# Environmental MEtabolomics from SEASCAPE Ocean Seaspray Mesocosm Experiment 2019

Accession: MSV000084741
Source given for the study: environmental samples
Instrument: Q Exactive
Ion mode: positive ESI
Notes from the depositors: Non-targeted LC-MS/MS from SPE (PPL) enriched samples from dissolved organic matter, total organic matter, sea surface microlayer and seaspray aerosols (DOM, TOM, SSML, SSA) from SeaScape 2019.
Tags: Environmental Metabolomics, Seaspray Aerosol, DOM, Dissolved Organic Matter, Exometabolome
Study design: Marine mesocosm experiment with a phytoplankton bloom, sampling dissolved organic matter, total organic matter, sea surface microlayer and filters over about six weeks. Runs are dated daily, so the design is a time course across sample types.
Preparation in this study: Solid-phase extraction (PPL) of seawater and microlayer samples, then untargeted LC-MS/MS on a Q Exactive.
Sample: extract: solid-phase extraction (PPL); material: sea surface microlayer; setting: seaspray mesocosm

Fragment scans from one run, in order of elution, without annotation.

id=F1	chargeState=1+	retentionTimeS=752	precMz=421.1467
Product m/z  rel_int
310.897  3
305.099  53
305.062  100
272.084  4
239.771  5
207.064  7
193.050  4
154.825  3
149.023  21
83.007  4

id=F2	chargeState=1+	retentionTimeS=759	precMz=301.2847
Product m/z  rel_int
240.232  100

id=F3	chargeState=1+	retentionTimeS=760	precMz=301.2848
Product m/z  rel_int
240.232  100

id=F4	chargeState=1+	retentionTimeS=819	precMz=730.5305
Product m/z  rel_int
730.532  38
506.404  47
476.390  12
462.379  100
418.352  65
374.323  12
226.252  18
133.085  11
89.059  32
87.043  13

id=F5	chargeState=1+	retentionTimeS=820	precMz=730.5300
Product m/z  rel_int
730.527  16
712.512  11
506.400  19
462.379  100
433.262  7
418.353  29
308.205  13
226.251  9
89.059  18
75.050  8

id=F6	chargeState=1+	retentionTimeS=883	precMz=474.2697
Product m/z  rel_int
338.769  7
324.392  7
291.966  7
280.116  11
193.049  100
175.111  7
155.141  7
149.022  11
132.056  8
110.092  7

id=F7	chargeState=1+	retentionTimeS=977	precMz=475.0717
Product m/z  rel_int
475.073  16
383.067  11
346.162  4
313.198  100
255.156  9
229.769  4
213.109  12
160.019  5
83.865  4
72.047  4

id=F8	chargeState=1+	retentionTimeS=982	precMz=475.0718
Product m/z  rel_int
475.070  14
468.004  3
383.070  15
313.198  100
311.182  5
255.155  9
213.108  8
155.066  8
139.072  5
87.903  3

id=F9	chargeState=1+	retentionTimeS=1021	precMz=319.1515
Product m/z  rel_int
319.151  100
301.146  5
283.318  17
273.222  5
260.094  4
187.136  4
163.174  4
129.827  4
102.949  4

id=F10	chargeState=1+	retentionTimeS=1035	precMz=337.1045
Product m/z  rel_int
337.103  100
317.219  5
266.764  5
246.305  5
239.161  6
230.880  6
210.009  5
207.962  5

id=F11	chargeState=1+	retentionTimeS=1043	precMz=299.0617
Product m/z  rel_int
286.068  54
285.027  100
284.963  39
253.193  35
240.231  78
238.294  38
201.124  35
100.005  33
99.091  37
86.987  35

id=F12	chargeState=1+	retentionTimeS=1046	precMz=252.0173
Product m/z  rel_int
229.002  100
198.181  64
194.957  65
186.048  53
119.851  68
83.963  54
79.996  57
72.079  59
68.928  65
61.912  56

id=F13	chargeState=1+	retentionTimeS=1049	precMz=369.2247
Product m/z  rel_int
369.226  17
351.196  3
337.198  100
327.077  14
324.325  4
259.086  6
219.093  2
203.084  2
185.115  3
94.033  2

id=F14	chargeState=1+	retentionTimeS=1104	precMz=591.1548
Product m/z  rel_int
591.155  14
499.151  6
429.282  100
427.266  5
371.240  23
329.193  8
313.198  7
213.110  9
155.068  8
139.073  9

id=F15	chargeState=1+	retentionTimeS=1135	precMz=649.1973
Product m/z  rel_int
649.197  13
487.324  100
485.306  5
429.282  18
387.236  7
271.151  10
255.157  6
213.110  5
155.067  8
139.073  14

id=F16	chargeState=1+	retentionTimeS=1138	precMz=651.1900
Product m/z  rel_int
651.197  13
489.328  15
487.324  100
485.307  8
429.283  20
387.236  6
271.151  10
213.109  6
155.068  9
139.073  13

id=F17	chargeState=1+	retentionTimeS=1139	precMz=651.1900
Product m/z  rel_int
489.329  19
487.324  100
485.307  10
429.284  19
387.233  6
371.241  8
271.152  9
213.109  8
155.068  14
139.073  9

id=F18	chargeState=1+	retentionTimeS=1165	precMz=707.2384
Product m/z  rel_int
707.240  14
545.365  100
543.346  6
487.323  21
445.278  6
329.193  10
313.197  6
213.109  11
155.068  8
139.073  10

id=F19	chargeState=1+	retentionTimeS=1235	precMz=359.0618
Product m/z  rel_int
359.060  100
345.009  8
304.999  27
303.019  6
288.969  13
286.989  48
285.010  10
283.030  10
268.978  94
91.054  8

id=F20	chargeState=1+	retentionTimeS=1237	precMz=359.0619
Product m/z  rel_int
359.061  100
345.010  7
304.999  24
303.021  4
288.968  11
286.989  40
285.009  10
283.031  9
272.973  6
268.978  84

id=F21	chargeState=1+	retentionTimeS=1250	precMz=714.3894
Product m/z  rel_int
613.267  12
557.206  18
369.183  100
313.120  53
283.110  20
245.094  9
227.047  7
189.031  8
181.026  31
83.049  15

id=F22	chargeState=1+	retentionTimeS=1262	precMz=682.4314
Product m/z  rel_int
577.356  32
549.322  48
535.307  22
431.204  12
389.158  53
357.133  26
347.149  43
345.167  17
301.070  11
233.153  100

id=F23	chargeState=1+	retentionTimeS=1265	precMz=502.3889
Product m/z  rel_int
439.320  66
383.258  3
353.247  100
327.196  7
326.186  4
297.182  4
243.139  5
195.138  10
151.147  4
57.070  4

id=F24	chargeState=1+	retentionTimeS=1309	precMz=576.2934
Product m/z  rel_int
387.085  52
359.087  6
331.022  29
291.141  100
274.957  5
257.152  6
235.079  49
130.937  7
128.922  3
91.117  3

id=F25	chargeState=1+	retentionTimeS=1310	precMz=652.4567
Product m/z  rel_int
487.319  30
431.257  19
375.195  25
355.191  72
341.175  69
327.196  93
313.180  23
227.200  100
199.169  17
171.138  82

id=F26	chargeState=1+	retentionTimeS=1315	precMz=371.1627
Product m/z  rel_int
371.163  100
257.223  4
225.197  4
195.116  4
168.165  4
149.979  4
129.054  5
77.056  4
76.999  5
76.045  4

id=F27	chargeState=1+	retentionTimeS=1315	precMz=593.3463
Product m/z  rel_int
561.319  100
538.657  3
505.330  12
465.315  11
341.832  4
311.294  3
301.106  49
271.036  3
261.222  13
233.152  3

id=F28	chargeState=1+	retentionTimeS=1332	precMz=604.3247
Product m/z  rel_int
564.534  5
550.545  5
387.084  47
369.746  4
359.086  6
331.022  23
291.141  100
274.956  7
235.078  39
182.834  5

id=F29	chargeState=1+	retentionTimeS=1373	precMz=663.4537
Product m/z  rel_int
551.327  6
495.265  100
439.203  78
383.140  28
327.078  4

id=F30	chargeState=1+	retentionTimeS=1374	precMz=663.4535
Product m/z  rel_int
551.330  7
496.269  10
495.266  100
440.207  8
439.203  80
383.141  29
327.078  4

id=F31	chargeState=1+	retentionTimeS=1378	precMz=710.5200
Product m/z  rel_int
553.334  27
552.328  11
542.084  5
497.272  100
496.269  83
495.267  18
441.207  25
440.206  31
439.198  8
134.165  5

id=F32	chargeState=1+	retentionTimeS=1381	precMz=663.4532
Product m/z  rel_int
551.330  6
495.265  100
439.203  75
383.140  25
327.077  5

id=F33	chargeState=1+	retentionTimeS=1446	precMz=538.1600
Product m/z  rel_int
361.026  16
346.974  32
301.059  100
300.062  39
299.061  73
239.095  11
169.052  14
167.055  50
149.045  18
91.057  26

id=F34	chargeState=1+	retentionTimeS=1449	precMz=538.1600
Product m/z  rel_int
361.024  16
346.974  29
344.975  12
301.059  100
300.062  34
299.061  87
169.051  13
167.055  53
149.045  19
91.057  26

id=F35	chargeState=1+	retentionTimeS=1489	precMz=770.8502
Product m/z  rel_int
226.951  100
158.964  51
90.976  22

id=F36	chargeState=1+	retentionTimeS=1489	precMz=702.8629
Product m/z  rel_int
226.951  100
158.964  71
90.976  34

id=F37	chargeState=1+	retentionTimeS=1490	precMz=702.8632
Product m/z  rel_int
226.951  100
158.964  71
90.976  31

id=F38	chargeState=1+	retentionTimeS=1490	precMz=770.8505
Product m/z  rel_int
226.951  100
158.964  51
90.976  25

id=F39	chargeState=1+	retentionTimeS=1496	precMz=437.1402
Product m/z  rel_int
432.134  69
414.122  35
334.167  63
247.099  28
246.091  78
233.083  100
232.076  44
207.031  39
205.052  30
191.036  54

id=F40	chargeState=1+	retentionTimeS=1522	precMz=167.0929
Product m/z  rel_int
167.094  100
150.066  11
149.023  9
140.082  8
139.098  49
125.082  62
122.071  55
107.085  5
81.045  10
79.054  13

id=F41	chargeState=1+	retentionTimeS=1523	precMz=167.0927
Product m/z  rel_int
167.094  100
150.066  8
149.023  14
140.081  4
139.098  42
125.082  75
125.059  5
122.071  50
81.044  7
79.054  14
